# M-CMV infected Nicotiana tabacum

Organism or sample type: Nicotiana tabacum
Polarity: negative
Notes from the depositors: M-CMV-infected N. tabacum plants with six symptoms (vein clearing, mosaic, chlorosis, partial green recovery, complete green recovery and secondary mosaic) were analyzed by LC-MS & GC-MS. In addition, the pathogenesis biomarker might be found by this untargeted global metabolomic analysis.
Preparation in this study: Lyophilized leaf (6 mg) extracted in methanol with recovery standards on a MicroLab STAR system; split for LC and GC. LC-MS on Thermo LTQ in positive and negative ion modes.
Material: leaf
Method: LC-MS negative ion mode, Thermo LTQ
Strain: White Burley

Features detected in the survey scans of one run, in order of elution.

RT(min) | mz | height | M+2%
4.22 | 644.7 | 5.2e2 | -
4.23 | 250.8 | 2.4e3 | -
4.23 | 376.3 | 1.6e3 | -
4.23 | 467.2 | 1.0e3 | -
4.23 | 800.6 | 6.7e2 | -
4.23 | 492.5 | 5.9e2 | -
4.23 | 490.3 | 5.2e2 | -
4.23 | 400.3 | 5.1e2 | -
4.24 | 228.9 | 2.3e3 | -
4.24 | 348.6 | 1.0e3 | -
4.24 | 401.0 | 8.3e2 | -
4.24 | 377.2 | 6.8e2 | -
4.24 | 516.0 | 5.4e2 | -
4.24 | 305.0 | 5.3e2 | -
4.24 | 478.4 | 5.3e2 | -
4.24 | 717.5 | 5.2e2 | -
4.24 | 499.3 | 5.1e2 | -
4.25 | 223.1 | 2.3e3 | -
4.25 | 142.3 | 1.6e3 | -
4.25 | 82.4 | 1.3e3 | -
4.25 | 334.7 | 1.2e3 | -
4.25 | 819.3 | 8.0e2 | -
4.25 | 450.2 | 6.4e2 | -
4.25 | 418.3 | 5.9e2 | -
4.25 | 272.3 | 5.3e2 | -
4.25 | 325.3 | 2.9e3 | -
4.25 | 846.2 | 1.7e3 | -
4.25 | 195.1 | 1.1e3 | -
4.25 | 403.3 | 1.1e3 | -
4.25 | 425.2 | 7.1e2 | -
4.25 | 494.5 | 5.7e2 | -
4.26 | 356.4 | 3.8e3 | -
4.26 | 411.1 | 1.5e3 | -
4.26 | 280.5 | 1.2e3 | -
4.26 | 236.3 | 1.2e3 | -
4.26 | 440.1 | 8.4e2 | -
4.26 | 432.7 | 7.6e2 | -
4.26 | 389.0 | 7.3e2 | -
4.26 | 352.4 | 6.9e2 | -
4.26 | 833.4 | 6.4e2 | -
